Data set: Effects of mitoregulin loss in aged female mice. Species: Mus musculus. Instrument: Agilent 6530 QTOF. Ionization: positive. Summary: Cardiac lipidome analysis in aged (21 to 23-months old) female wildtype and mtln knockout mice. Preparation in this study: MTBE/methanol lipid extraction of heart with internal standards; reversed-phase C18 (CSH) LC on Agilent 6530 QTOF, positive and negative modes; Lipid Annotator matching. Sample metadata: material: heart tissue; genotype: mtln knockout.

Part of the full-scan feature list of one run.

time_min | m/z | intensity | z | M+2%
10.28 | 870.695 | 2.0e3 | 1 | 36
10.33 | 619.527 | 1.1e4 | 1 | -
10.33 | 1216.065 | 2.2e3 | 1 | -
10.34 | 635.500 | 4.8e3 | - | -
10.36 | 571.429 | 2.4e3 | 1 | -
10.37 | 317.144 | 9.1e3 | - | -
10.37 | 888.533 | 6.9e3 | 1 | 44
10.37 | 614.571 | 6.5e3 | 1 | -
10.37 | 844.680 | 6.3e3 | 1 | -
10.37 | 303.129 | 6.3e3 | - | -
10.37 | 876.648 | 4.0e3 | - | -
10.37 | 871.509 | 3.9e3 | 1 | 54
10.37 | 634.767 | 2.5e3 | - | -
10.37 | 681.486 | 2.5e3 | - | -
10.37 | 664.455 | 2.4e3 | - | -
10.38 | 118.086 | 2.7e4 | - | -
10.38 | 835.610 | 7.3e3 | 1 | -
10.38 | 807.574 | 6.0e3 | 1 | -
10.38 | 640.589 | 4.9e3 | 1 | -
10.38 | 894.696 | 3.9e3 | - | -
10.38 | 502.320 | 2.9e3 | - | -
10.38 | 778.590 | 2.7e3 | - | -
10.38 | 811.610 | 2.6e3 | - | -
10.38 | 782.572 | 2.5e3 | - | -
10.39 | 766.575 | 2.6e3 | - | -
10.40 | 893.489 | 5.9e3 | 1 | 55
10.40 | 194.117 | 4.9e3 | - | -
10.43 | 773.355 | 3.7e3 | - | -
10.44 | 195.122 | 1.7e4 | - | -
10.44 | 840.688 | 3.2e3 | 1 | -
10.47 | 749.547 | 6.8e3 | - | -
10.50 | 727.569 | 3.5e3 | - | -
10.50 | 778.594 | 2.4e3 | - | -
10.51 | 735.735 | 1.9e4 | 1 | 17
10.51 | 749.750 | 1.8e4 | 1 | 19
10.51 | 814.682 | 4.0e3 | - | -
10.51 | 654.640 | 3.0e3 | - | -
10.51 | 787.658 | 2.8e3 | - | -
10.51 | 766.570 | 2.7e3 | - | -
10.51 | 734.570 | 2.5e3 | - | -
10.51 | 786.614 | 2.5e3 | - | -
10.51 | 828.661 | 2.2e3 | - | -
10.51 | 782.572 | 2.1e3 | - | -
10.51 | 801.683 | 2.1e3 | - | -
10.52 | 870.696 | 1.3e4 | 1 | 19
10.52 | 806.570 | 1.1e4 | - | -
10.52 | 630.619 | 7.2e3 | 1 | -
10.52 | 792.562 | 4.4e3 | - | -
10.52 | 502.320 | 3.5e3 | 1 | -
10.52 | 802.645 | 3.1e3 | - | -
10.52 | 760.588 | 3.0e3 | - | -
10.52 | 330.338 | 2.6e3 | - | -
10.52 | 758.573 | 1.8e3 | - | -
10.53 | 723.735 | 2.6e4 | 1 | 15
10.53 | 670.612 | 2.0e4 | 1 | -
10.53 | 817.714 | 1.6e4 | 1 | 15
10.53 | 812.697 | 1.4e4 | 1 | -
10.53 | 836.617 | 3.0e3 | - | -
10.53 | 808.583 | 2.9e3 | - | -
10.53 | 681.486 | 2.5e3 | - | -
10.53 | 656.587 | 2.0e3 | - | -
10.53 | 476.320 | 1.9e3 | - | -
10.55 | 604.604 | 1.3e4 | 1 | 20
10.55 | 686.585 | 2.7e3 | - | -
10.55 | 547.120 | 2.1e3 | 2 | -
10.55 | 547.375 | 2.0e3 | - | -
10.55 | 664.456 | 1.8e3 | - | -
10.56 | 852.651 | 3.2e3 | 1 | -
10.56 | 695.705 | 2.8e3 | - | -
10.56 | 628.622 | 2.6e3 | - | -
10.56 | 729.158 | 2.2e3 | 1 | -
10.57 | 660.571 | 6.4e3 | 1 | 24
10.57 | 729.833 | 1.8e3 | - | -
10.59 | 100.112 | 2.0e3 | - | -
10.62 | 1126.748 | 4.4e3 | 1 | 35
10.62 | 1196.827 | 4.0e3 | 1 | 35
10.62 | 1210.840 | 2.9e3 | 1 | 44
10.65 | 829.717 | 7.5e3 | 1 | -
10.66 | 672.616 | 2.5e3 | 1 | -
10.70 | 831.711 | 1.9e3 | - | -
10.76 | 241.223 | 2.3e3 | - | -
10.79 | 217.105 | 7.8e3 | - | -
10.79 | 661.477 | 4.3e3 | 1 | -
10.82 | 685.436 | 1.9e3 | 1 | -
10.84 | 222.113 | 3.0e3 | - | -
10.84 | 621.629 | 1.9e3 | - | -
10.85 | 708.734 | 1.9e3 | 1 | -
10.87 | 824.656 | 5.5e3 | 1 | 24
10.88 | 846.639 | 4.8e3 | 1 | 23
10.89 | 305.157 | 2.9e3 | - | -
10.90 | 793.734 | 2.2e3 | 1 | -
10.92 | 618.620 | 2.4e3 | 1 | -
10.95 | 658.611 | 2.4e4 | 1 | 11
10.95 | 636.629 | 1.6e4 | 1 | 12
10.95 | 723.734 | 4.6e3 | 1 | 19
10.95 | 674.586 | 2.9e3 | 1 | 19
10.96 | 737.750 | 4.4e3 | 1 | 14
11.03 | 1028.790 | 2.1e3 | 1 | 71
11.04 | 1196.825 | 1.2e4 | 1 | 36
11.04 | 846.696 | 6.2e3 | 1 | 20
11.05 | 1126.748 | 2.2e4 | 1 | 29
11.05 | 1210.840 | 8.3e3 | 1 | 38
11.05 | 994.823 | 3.5e3 | 1 | 26
11.05 | 969.520 | 2.1e3 | 1 | -
11.07 | 843.727 | 6.8e3 | 1 | -
11.07 | 792.559 | 2.7e3 | 1 | 28
11.07 | 896.749 | 2.2e3 | - | -
11.07 | 356.351 | 2.0e3 | 1 | -
11.07 | 492.405 | 2.0e3 | 1 | -
11.07 | 841.659 | 1.9e3 | - | -
11.08 | 872.711 | 5.4e3 | 1 | 19
11.08 | 197.081 | 4.9e3 | - | -
11.08 | 797.644 | 4.1e3 | 1 | 26
11.08 | 842.693 | 3.1e3 | - | -
11.08 | 884.744 | 2.5e3 | 1 | -
11.08 | 810.600 | 2.3e3 | - | -
11.08 | 887.615 | 2.1e3 | 1 | 33
11.08 | 898.751 | 2.0e3 | 1 | 32
11.09 | 897.753 | 2.1e3 | - | -
11.10 | 300.202 | 6.9e3 | - | -
11.11 | 642.605 | 3.7e3 | 1 | 16
11.18 | 331.160 | 1.0e4 | - | -
11.18 | 211.193 | 3.7e3 | - | -
11.22 | 261.131 | 8.6e3 | - | -
11.22 | 225.209 | 7.7e3 | - | -
11.23 | 305.157 | 3.0e3 | - | -
11.24 | 681.626 | 2.8e3 | 1 | -
11.24 | 760.765 | 2.6e3 | 1 | 18
11.24 | 746.749 | 2.5e3 | 1 | -
11.24 | 413.267 | 1.8e3 | - | -
11.26 | 659.645 | 4.5e3 | 1 | -
11.26 | 660.645 | 2.2e3 | - | -
11.32 | 242.284 | 2.7e3 | - | -
11.32 | 1224.855 | 2.6e3 | 1 | 37
11.32 | 1238.870 | 1.8e3 | 1 | 43
11.33 | 650.645 | 2.3e4 | 1 | 14
11.33 | 737.750 | 7.2e3 | 1 | 17
11.33 | 632.634 | 3.0e3 | 1 | 23
11.33 | 656.650 | 2.4e3 | 1 | -
11.33 | 1154.780 | 2.2e3 | 1 | 35
11.34 | 751.765 | 6.4e3 | 1 | 18
11.34 | 688.603 | 3.9e3 | 1 | 23
11.35 | 131.162 | 6.0e3 | - | -
11.41 | 227.206 | 3.1e3 | - | -
11.42 | 239.224 | 6.6e3 | - | -
11.43 | 104.134 | 6.6e3 | - | -
11.43 | 828.650 | 3.4e3 | 1 | -
11.48 | 317.145 | 1.7e4 | 1 | -
11.49 | 816.629 | 2.3e3 | - | -
11.52 | 241.221 | 2.2e3 | - | -
11.60 | 1512.990 | 3.4e3 | 1 | 53
11.61 | 1014.756 | 2.0e3 | 1 | -
11.61 | 888.714 | 1.9e3 | 1 | -
11.62 | 1567.968 | 7.9e3 | 1 | 52
11.62 | 839.669 | 6.4e3 | - | -
11.62 | 826.672 | 2.6e3 | 1 | -
11.62 | 1589.948 | 2.3e3 | 1 | 50
11.63 | 1545.978 | 1.8e4 | 1 | 47
11.63 | 835.593 | 1.7e4 | 1 | 11
11.63 | 854.695 | 5.9e3 | 1 | 26
11.65 | 840.685 | 2.6e4 | 1 | 21
11.65 | 894.733 | 1.2e4 | 1 | -
11.65 | 645.487 | 6.5e3 | 1 | -
11.65 | 455.315 | 5.1e3 | 1 | -
11.65 | 535.377 | 4.6e3 | 1 | 20
11.65 | 327.303 | 3.9e3 | 1 | -
11.65 | 109.101 | 3.2e3 | - | -
11.65 | 763.608 | 2.8e3 | - | -
11.65 | 387.252 | 2.7e3 | - | -
11.65 | 205.193 | 2.2e3 | - | -
11.65 | 135.117 | 2.1e3 | - | -
11.65 | 699.537 | 2.0e3 | 1 | -
11.65 | 853.687 | 2.0e3 | - | -
11.65 | 263.128 | 1.9e3 | - | -
11.65 | 163.147 | 1.8e3 | - | -
11.66 | 868.717 | 2.4e4 | 1 | 23
11.66 | 815.011 | 2.3e4 | - | -
11.66 | 1612.229 | 8.7e3 | 1 | 72
11.66 | 713.550 | 6.6e3 | 1 | 19
11.66 | 523.377 | 5.1e3 | 1 | -
11.66 | 591.440 | 4.7e3 | 1 | -
11.66 | 603.440 | 4.6e3 | 1 | 26
11.66 | 467.315 | 4.4e3 | 1 | 22
11.66 | 577.424 | 4.0e3 | 1 | 19
11.66 | 441.300 | 4.0e3 | 1 | -
11.66 | 659.503 | 3.7e3 | 1 | -
11.66 | 777.617 | 3.7e3 | 1 | 36
11.66 | 509.362 | 3.6e3 | 1 | 19
11.66 | 671.504 | 2.9e3 | 1 | 30
11.66 | 885.597 | 2.8e3 | 1 | 23
11.66 | 177.162 | 2.7e3 | - | -
11.66 | 149.130 | 2.5e3 | - | -
11.66 | 259.242 | 2.5e3 | - | -
11.66 | 599.554 | 2.4e3 | 1 | -
11.66 | 191.178 | 2.3e3 | - | -
11.66 | 217.194 | 2.3e3 | - | -
11.66 | 373.236 | 2.2e3 | 1 | -
11.66 | 341.320 | 2.2e3 | - | -
11.66 | 914.731 | 2.1e3 | - | -
11.66 | 203.178 | 1.9e3 | - | -
11.66 | 575.406 | 1.8e3 | 1 | -
11.66 | 245.227 | 1.8e3 | - | -
11.67 | 399.252 | 4.1e3 | 1 | 24
11.67 | 801.639 | 3.9e3 | 1 | 24
11.67 | 341.317 | 2.3e3 | 1 | -
11.67 | 273.257 | 2.0e3 | - | -
11.68 | 388.255 | 2.4e3 | - | -
11.69 | 664.659 | 2.4e3 | 1 | 33
11.69 | 135.119 | 1.9e3 | - | -
11.72 | 1589.017 | 2.3e3 | 1 | -
11.73 | 1154.777 | 1.2e4 | 1 | 32
11.74 | 1238.871 | 5.5e3 | 1 | 38
11.75 | 1224.857 | 9.0e3 | 1 | 41
11.77 | 239.224 | 4.6e3 | 1 | 26
11.78 | 331.162 | 7.8e3 | 1 | -
11.79 | 821.749 | 2.0e3 | - | -
11.79 | 305.159 | 2.0e3 | - | -
11.80 | 318.150 | 2.0e3 | - | -
11.81 | 303.129 | 1.1e4 | 1 | -
11.81 | 225.209 | 6.0e3 | - | -
11.81 | 945.702 | 3.3e3 | 1 | -
11.81 | 227.206 | 2.1e3 | - | -
11.81 | 995.711 | 2.0e3 | 1 | 40
11.84 | 1045.727 | 2.7e3 | 1 | -
11.85 | 1447.959 | 2.0e3 | 1 | 49
11.86 | 1488.987 | 1.1e4 | 1 | -
11.86 | 1464.988 | 1.0e4 | 1 | 43
11.86 | 1040.769 | 7.9e3 | 1 | 36
11.86 | 1538.997 | 3.9e3 | 1 | -
11.86 | 1471.958 | 2.9e3 | 1 | -
11.87 | 990.754 | 4.9e3 | 1 | -
11.87 | 502.322 | 2.1e3 | - | -
11.88 | 788.668 | 4.3e3 | 1 | -
11.88 | 1016.773 | 3.2e3 | 1 | 37
11.90 | 914.729 | 3.8e3 | 1 | -
11.90 | 760.586 | 2.8e3 | 1 | -
11.90 | 934.786 | 2.3e3 | 1 | -
11.90 | 549.507 | 1.9e3 | - | -
11.91 | 806.570 | 1.4e4 | 1 | -
11.91 | 864.708 | 7.4e3 | 1 | -
11.91 | 1503.984 | 4.7e3 | 1 | 46
11.91 | 722.647 | 2.5e3 | - | -
11.91 | 786.605 | 2.5e3 | - | -
11.91 | 816.690 | 2.2e3 | - | -
11.92 | 1535.934 | 2.8e3 | 1 | 50
11.92 | 356.351 | 2.1e3 | - | -
11.92 | 1542.445 | 2.0e3 | 1 | -
11.93 | 892.721 | 8.5e3 | 1 | -
11.93 | 1542.950 | 7.4e3 | 1 | 26
11.93 | 940.741 | 5.7e3 | 1 | -
11.93 | 548.503 | 4.9e3 | - | -
11.93 | 810.599 | 3.9e3 | 1 | -
11.93 | 838.691 | 2.4e3 | - | -
11.94 | 792.561 | 3.9e3 | 1 | -
11.95 | 391.284 | 4.1e3 | - | -
11.95 | 760.764 | 2.8e3 | 1 | -
11.95 | 766.569 | 2.0e3 | - | -
11.98 | 709.659 | 7.8e3 | 1 | -
11.98 | 754.649 | 7.0e3 | 1 | 20
11.98 | 833.626 | 2.3e3 | - | -
12.03 | 1541.020 | 2.1e4 | 1 | 51
12.04 | 971.711 | 1.3e4 | 1 | 25
12.04 | 1565.017 | 9.3e3 | 1 | 53
12.04 | 1036.833 | 6.7e3 | 1 | -
12.04 | 987.685 | 5.7e3 | 1 | 35
12.04 | 1523.984 | 4.0e3 | 1 | 50
12.04 | 1050.848 | 3.2e3 | 1 | 35
12.04 | 1545.973 | 3.1e3 | 1 | 94
12.05 | 845.664 | 2.6e3 | 1 | 35
12.06 | 712.644 | 1.9e3 | 1 | -
12.07 | 1414.971 | 4.0e3 | 1 | 44
12.09 | 1016.771 | 7.7e3 | 1 | -
12.09 | 1047.742 | 3.3e3 | 1 | -
12.09 | 1021.726 | 2.9e3 | - | -
12.10 | 1042.787 | 1.2e4 | 1 | 31
12.10 | 871.682 | 3.8e3 | 1 | -
12.11 | 887.689 | 2.7e4 | 1 | 24
12.11 | 903.664 | 2.3e4 | 1 | 28
12.11 | 921.697 | 6.9e3 | 1 | -
12.11 | 1445.946 | 3.4e3 | - | -
12.11 | 867.607 | 2.7e3 | 1 | -
12.11 | 937.671 | 2.5e3 | 1 | -
12.11 | 945.703 | 2.5e3 | - | -
12.11 | 706.671 | 2.4e3 | 1 | -
12.12 | 1491.004 | 1.8e4 | 1 | -
12.12 | 897.701 | 5.9e3 | - | -
12.12 | 913.674 | 2.1e3 | - | -
12.13 | 940.741 | 9.8e3 | 1 | -
12.13 | 1423.963 | 5.8e3 | 1 | 42
12.13 | 910.773 | 4.3e3 | 1 | 32
12.13 | 937.795 | 2.0e3 | - | -
12.14 | 916.740 | 2.8e4 | 1 | -
12.14 | 890.726 | 8.7e3 | 1 | -
12.14 | 864.709 | 6.7e3 | 1 | -
12.14 | 986.818 | 4.7e3 | 1 | -
12.14 | 1446.947 | 2.6e3 | 1 | -
12.14 | 738.662 | 2.2e3 | 1 | -
12.16 | 1496.964 | 2.7e3 | - | -
12.16 | 1000.831 | 2.5e3 | 1 | -
12.16 | 960.797 | 1.9e3 | 1 | -
12.17 | 962.816 | 8.5e3 | 1 | 35
12.17 | 758.572 | 2.2e3 | - | -
12.17 | 878.726 | 2.2e3 | 1 | -
12.18 | 834.746 | 3.5e3 | 1 | -
12.18 | 782.571 | 2.6e3 | - | -
12.19 | 764.674 | 1.2e4 | 1 | 19
12.19 | 1537.080 | 2.1e3 | 1 | 64
12.19 | 1551.093 | 1.9e3 | 1 | 48
12.20 | 1012.834 | 2.3e4 | 1 | 30
12.20 | 1026.848 | 9.7e3 | 1 | -
12.20 | 1494.959 | 7.4e3 | 1 | -
12.20 | 1455.988 | 7.4e3 | 1 | 47
12.20 | 599.504 | 6.0e3 | 1 | -
12.20 | 1487.938 | 4.4e3 | 1 | 59
12.20 | 808.633 | 4.2e3 | - | -
12.20 | 788.644 | 1.9e3 | 1 | -
12.22 | 809.648 | 2.3e3 | - | -
12.22 | 1494.445 | 2.0e3 | 1 | -
12.22 | 1024.833 | 1.8e3 | 1 | -
12.23 | 790.692 | 1.4e4 | 1 | 20
12.24 | 781.649 | 4.2e3 | - | -
12.24 | 860.767 | 3.5e3 | 1 | 28
12.24 | 988.806 | 3.0e3 | - | -
12.24 | 963.686 | 3.0e3 | - | -
12.24 | 1002.810 | 2.8e3 | 1 | -
12.24 | 901.686 | 2.2e3 | 1 | -
12.25 | 980.773 | 3.2e3 | 1 | 48
12.25 | 989.797 | 2.1e3 | - | -
12.26 | 1062.849 | 2.7e4 | 1 | 36
12.26 | 1076.864 | 1.3e4 | 1 | 36
12.26 | 947.716 | 6.9e3 | 1 | -
12.26 | 1048.831 | 3.2e3 | - | -
12.27 | 997.728 | 2.0e4 | 1 | 27
12.27 | 1074.847 | 2.3e3 | 1 | -
12.29 | 1013.700 | 8.0e3 | 1 | 34
12.29 | 756.691 | 3.0e3 | 1 | -
12.30 | 1042.790 | 3.3e3 | - | -
12.30 | 808.583 | 2.4e3 | - | -
12.30 | 904.741 | 2.4e3 | - | -
12.31 | 866.724 | 1.6e4 | 1 | -
12.31 | 1498.978 | 7.2e3 | - | -
12.32 | 1499.992 | 2.8e4 | 1 | 42
12.32 | 1521.979 | 1.4e4 | 1 | 46
12.32 | 1475.992 | 1.3e4 | 1 | 45
12.32 | 937.804 | 2.3e3 | - | -
12.32 | 1505.995 | 1.8e3 | - | -
12.33 | 1044.801 | 8.7e3 | 1 | 34
12.33 | 950.813 | 2.5e3 | 1 | -
12.33 | 1088.861 | 2.2e3 | 1 | 45
12.35 | 1018.786 | 1.6e4 | 1 | -
12.35 | 886.784 | 8.5e3 | 1 | 27
12.35 | 900.799 | 4.5e3 | 1 | -
12.35 | 891.741 | 2.5e3 | - | -
12.37 | 837.634 | 2.6e3 | 1 | -
12.37 | 1455.002 | 2.4e3 | - | -
12.38 | 1543.034 | 2.1e4 | 1 | 50
12.38 | 821.663 | 5.7e3 | 1 | -
12.38 | 1526.004 | 4.0e3 | 1 | 56
12.38 | 1547.990 | 2.3e3 | 1 | 57
12.39 | 840.708 | 1.0e4 | 1 | -
12.39 | 948.733 | 3.5e3 | - | -
12.39 | 1023.745 | 2.5e3 | - | -
12.39 | 930.758 | 2.4e3 | 1 | -
12.39 | 1024.766 | 1.9e3 | - | -
12.39 | 795.643 | 1.8e3 | - | -
12.40 | 318.148 | 2.1e3 | - | -
12.42 | 910.770 | 3.9e3 | - | -
12.42 | 845.685 | 2.7e3 | - | -
12.42 | 846.676 | 2.0e3 | - | -
12.43 | 949.727 | 1.4e4 | 1 | 25
12.43 | 947.765 | 5.7e3 | - | -
12.43 | 966.711 | 4.1e3 | 1 | -
12.43 | 1029.868 | 3.6e3 | - | -
12.43 | 211.193 | 3.0e3 | - | -
12.43 | 915.704 | 2.2e3 | - | -
12.44 | 939.686 | 1.4e4 | 1 | 30
12.45 | 863.656 | 4.9e3 | 1 | 25
12.45 | 217.104 | 4.7e3 | - | -
12.45 | 1016.851 | 2.4e3 | - | -
12.45 | 854.724 | 2.3e3 | 1 | -
12.46 | 847.679 | 1.1e4 | 1 | 19
12.48 | 303.129 | 1.2e4 | 1 | -
12.48 | 912.799 | 1.0e4 | 1 | 26
12.48 | 926.813 | 6.8e3 | 1 | 24
12.48 | 331.161 | 6.6e3 | 1 | -
12.48 | 225.209 | 5.4e3 | - | -
12.48 | 1416.988 | 2.6e3 | 1 | 54
12.48 | 227.205 | 2.1e3 | - | -
12.48 | 305.157 | 1.9e3 | - | -
12.49 | 261.131 | 5.2e3 | - | -
12.50 | 973.727 | 2.8e4 | 1 | 26
12.50 | 1015.715 | 1.4e4 | 1 | 34
12.50 | 1064.863 | 1.3e4 | 1 | 31
12.50 | 989.701 | 1.2e4 | 1 | 32
12.50 | 1038.849 | 1.1e4 | 1 | -
12.50 | 1078.878 | 9.3e3 | 1 | 33
12.50 | 344.228 | 4.5e3 | 1 | -
12.51 | 1052.863 | 7.8e3 | 1 | 31
12.51 | 901.654 | 3.5e3 | 1 | 29
12.52 | 873.696 | 2.1e4 | 1 | 22
